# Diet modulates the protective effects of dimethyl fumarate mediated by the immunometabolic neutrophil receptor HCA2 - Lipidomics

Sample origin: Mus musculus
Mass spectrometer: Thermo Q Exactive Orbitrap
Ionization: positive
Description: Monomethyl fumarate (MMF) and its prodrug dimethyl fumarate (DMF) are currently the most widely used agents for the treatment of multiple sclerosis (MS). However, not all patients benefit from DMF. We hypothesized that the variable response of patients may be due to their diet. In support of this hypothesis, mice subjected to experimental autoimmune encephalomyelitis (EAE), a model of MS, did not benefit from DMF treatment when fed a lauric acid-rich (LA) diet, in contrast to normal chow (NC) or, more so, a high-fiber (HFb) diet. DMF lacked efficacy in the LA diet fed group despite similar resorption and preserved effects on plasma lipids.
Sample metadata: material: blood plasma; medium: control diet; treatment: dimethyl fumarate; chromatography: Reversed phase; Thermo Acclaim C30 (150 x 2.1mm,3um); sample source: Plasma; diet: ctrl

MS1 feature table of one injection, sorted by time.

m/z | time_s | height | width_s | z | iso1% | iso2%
782.6046 | 870 | 8.2e6 | 13 | 1 | 48 | 14
591.4945 | 870 | 4.8e6 | 14 | 1 | 36 | 10
576.5342 | 870 | 4.1e6 | 16 | 1 | 34 | 7
663.4526 | 870 | 1.1e6 | 30 | 1 | 39 | 10
492.4409 | 870 | 1.0e6 | 13 | - | - | -
535.4716 | 870 | 1.0e6 | 13 | 1 | 36 | -
1121.9641 | 870 | 9.7e5 | 11 | 1 | 76 | -
479.4090 | 870 | 8.2e5 | 13 | - | - | -
685.5496 | 870 | 5.8e5 | 39 | 1 | 39 | -
704.5579 | 870 | 5.6e5 | 11 | - | - | -
1099.9011 | 870 | 5.2e5 | 13 | 1 | 86 | 32
744.5904 | 870 | 5.1e5 | 13 | 1 | 43 | -
553.4132 | 870 | 3.8e5 | 10 | - | - | -
401.3406 | 870 | 3.6e5 | 11 | - | - | -
256.2997 | 870 | 3.6e5 | 99 | - | - | -
712.4880 | 870 | 3.0e5 | 37 | 1 | 31 | -
589.5305 | 870 | 3.0e5 | 11 | - | - | -
912.6058 | 870 | 2.6e5 | 17 | - | - | -
603.5717 | 870 | 2.4e5 | 11 | - | - | -
359.3297 | 870 | 2.4e5 | 11 | - | - | -
338.3408 | 870 | 2.3e5 | 19 | - | - | -
607.3905 | 870 | 2.2e5 | 25 | - | - | -
963.7240 | 870 | 2.2e5 | 14 | - | - | -
748.6206 | 873 | 9.5e6 | 27 | 1 | 45 | 12
889.6383 | 873 | 1.2e6 | 20 | 1 | 52 | -
756.5892 | 873 | 6.5e5 | 14 | 1 | 41 | -
752.6386 | 873 | 5.2e5 | 15 | 1 | 39 | -
957.6258 | 873 | 4.5e5 | 20 | 1 | 59 | 26
793.6327 | 873 | 4.3e5 | 12 | - | - | -
774.5397 | 873 | 3.7e5 | 17 | 1 | 36 | -
770.6465 | 873 | 3.7e5 | 15 | - | - | -
589.5548 | 873 | 2.5e5 | 15 | - | - | -
906.6269 | 873 | 2.4e5 | 13 | - | - | -
1093.6003 | 873 | 2.3e5 | 13 | - | - | -
986.7201 | 876 | 8.1e6 | 13 | 1 | 63 | 20
612.5558 | 876 | 7.1e6 | 13 | 1 | 39 | 9
821.6495 | 876 | 5.2e6 | 21 | - | - | -
730.5738 | 876 | 2.8e6 | 15 | 1 | 46 | -
1147.9810 | 876 | 2.4e6 | 13 | 1 | 85 | 31
662.5712 | 876 | 2.3e6 | 12 | 1 | 45 | -
627.5334 | 876 | 1.2e6 | 13 | - | - | -
640.6232 | 876 | 8.8e5 | 13 | 1 | 55 | -
313.2730 | 876 | 7.9e5 | 13 | - | - | -
1008.7016 | 876 | 7.8e5 | 13 | 1 | 66 | -
752.5566 | 876 | 5.2e5 | 15 | 1 | 49 | -
1030.6828 | 876 | 4.0e5 | 13 | 1 | 66 | -
1025.6118 | 876 | 3.3e5 | 15 | - | - | -
622.6116 | 876 | 3.1e5 | 13 | - | - | -
693.5424 | 876 | 3.1e5 | 15 | - | - | -
933.7139 | 876 | 2.7e5 | 20 | 1 | 64 | -
667.5265 | 880 | 8.1e6 | 12 | 1 | 44 | 11
828.5869 | 880 | 3.5e6 | 15 | 1 | 51 | 16
1212.0337 | 880 | 3.0e6 | 12 | 1 | 83 | 40
665.5861 | 880 | 2.5e6 | 15 | 1 | 41 | -
850.5701 | 880 | 2.1e6 | 12 | 1 | 54 | -
633.4848 | 880 | 1.0e6 | 12 | 1 | 45 | -
617.5834 | 880 | 9.8e5 | 12 | 1 | 47 | -
918.5565 | 880 | 8.4e5 | 12 | - | - | -
854.6608 | 880 | 6.0e5 | 15 | - | - | -
986.5457 | 880 | 5.8e5 | 12 | 1 | 60 | -
838.5909 | 880 | 4.5e5 | 15 | 1 | 44 | -
994.7155 | 880 | 4.0e5 | 12 | - | - | -
683.5006 | 880 | 3.9e5 | 12 | - | - | -
817.6149 | 880 | 2.1e5 | 12 | - | - | -
638.5715 | 882 | 9.3e6 | 12 | 1 | 49 | 14
1238.0490 | 882 | 4.8e6 | 9 | - | - | -
339.2886 | 882 | 2.0e6 | 17 | 1 | 25 | -
719.5570 | 882 | 5.9e5 | 9 | - | - | -
850.6659 | 885 | 1.0e7 | 23 | 1 | 45 | -
802.5718 | 885 | 2.8e6 | 11 | 1 | 49 | -
796.6183 | 885 | 2.8e6 | 14 | 1 | 50 | -
872.6490 | 885 | 2.6e6 | 11 | 1 | 51 | -
770.6026 | 885 | 1.3e6 | 31 | - | - | -
1040.6309 | 885 | 8.2e5 | 29 | - | - | -
846.6319 | 888 | 6.8e6 | 20 | 1 | 53 | -
798.6362 | 888 | 4.6e6 | 14 | - | - | -
917.6731 | 888 | 1.4e6 | 20 | - | - | -
916.6782 | 888 | 1.3e6 | 17 | - | - | -
1619.2808 | 888 | 1.3e6 | 11 | 1 | 88 | 109
904.1515 | 888 | 7.4e5 | 17 | - | - | -
1639.2399 | 888 | 7.0e5 | 30 | - | - | -
820.6168 | 888 | 5.6e5 | 20 | - | - | -
1683.3369 | 891 | 6.0e6 | 8 | 1 | 35 | -
1593.2640 | 891 | 5.7e6 | 11 | 1 | 104 | 56
1275.9957 | 891 | 5.6e6 | 14 | 2 | 170 | -
1716.3269 | 891 | 5.6e6 | 14 | 1 | 153 | -
1637.3302 | 891 | 4.0e6 | 11 | 1 | 138 | 79
851.6365 | 891 | 4.0e6 | 20 | 1 | 55 | 24
2056.1827 | 891 | 3.6e6 | 8 | - | - | -
2055.6814 | 891 | 3.5e6 | 8 | - | - | -
1637.8526 | 891 | 3.4e6 | 8 | 2 | 161 | -
1643.2807 | 891 | 3.3e6 | 11 | - | - | -
1643.7837 | 891 | 3.0e6 | 11 | - | - | -
836.1644 | 891 | 2.8e6 | 17 | - | - | -
1659.3066 | 891 | 2.7e6 | 11 | 1 | 96 | 72
828.6426 | 891 | 2.5e6 | 14 | 1 | 56 | -
1231.0131 | 891 | 2.2e6 | 11 | 2 | 129 | -
795.6729 | 891 | 2.1e6 | 14 | - | - | -
1632.7949 | 891 | 2.1e6 | 11 | - | - | -
744.6252 | 891 | 2.0e6 | 23 | 1 | 52 | -
